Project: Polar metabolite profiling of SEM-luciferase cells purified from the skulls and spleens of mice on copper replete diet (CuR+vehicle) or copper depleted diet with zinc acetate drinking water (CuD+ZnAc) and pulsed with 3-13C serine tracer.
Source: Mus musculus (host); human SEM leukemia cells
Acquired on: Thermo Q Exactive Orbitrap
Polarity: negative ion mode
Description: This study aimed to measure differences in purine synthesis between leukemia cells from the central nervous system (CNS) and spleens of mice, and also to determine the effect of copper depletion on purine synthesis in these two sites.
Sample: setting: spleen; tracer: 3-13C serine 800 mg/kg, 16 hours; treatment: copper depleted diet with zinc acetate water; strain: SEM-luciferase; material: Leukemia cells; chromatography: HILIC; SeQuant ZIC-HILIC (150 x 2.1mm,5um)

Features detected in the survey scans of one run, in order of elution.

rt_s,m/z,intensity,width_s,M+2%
983,155.035,8.3e4,64,-
984,406.904,1.5e5,87,-
984,499.151,9.5e4,73,-
990,112.988,4.1e5,11,-
991,235.954,2.6e5,98,-
991,258.922,1.7e5,209,-
992,313.932,2.4e5,80,-
993,175.019,1.0e5,18,-
994,154.004,8.8e4,22,-
996,111.009,1.5e6,49,-
997,80.965,1.4e6,57,-
997,112.988,4.1e5,15,-
997,134.865,1.4e5,101,-
1005,106.996,2.4e6,6,-
1005,401.961,1.8e5,20,-
1005,125.900,1.8e5,46,-
1006,425.972,1.3e5,20,-
1007,197.980,1.4e5,8,-
1010,106.041,3.5e5,6,-
1012,101.025,1.3e6,27,-
1012,89.025,1.1e6,59,-
1013,106.996,2.4e6,9,-
1013,105.020,1.0e6,43,-
1014,112.988,4.2e5,24,-
1016,111.009,1.4e6,6,-
1020,111.009,1.4e6,9,-
1022,106.996,2.3e6,7,-
1024,197.978,1.3e5,24,-
1027,106.996,2.6e6,24,-
1027,138.020,1.0e6,17,-
1027,268.977,9.3e4,25,-
1027,154.004,8.3e4,17,-
1032,106.041,3.8e5,5,-
1043,112.988,4.0e5,8,-
1043,197.978,1.4e5,18,-
1044,105.019,9.6e5,5,-
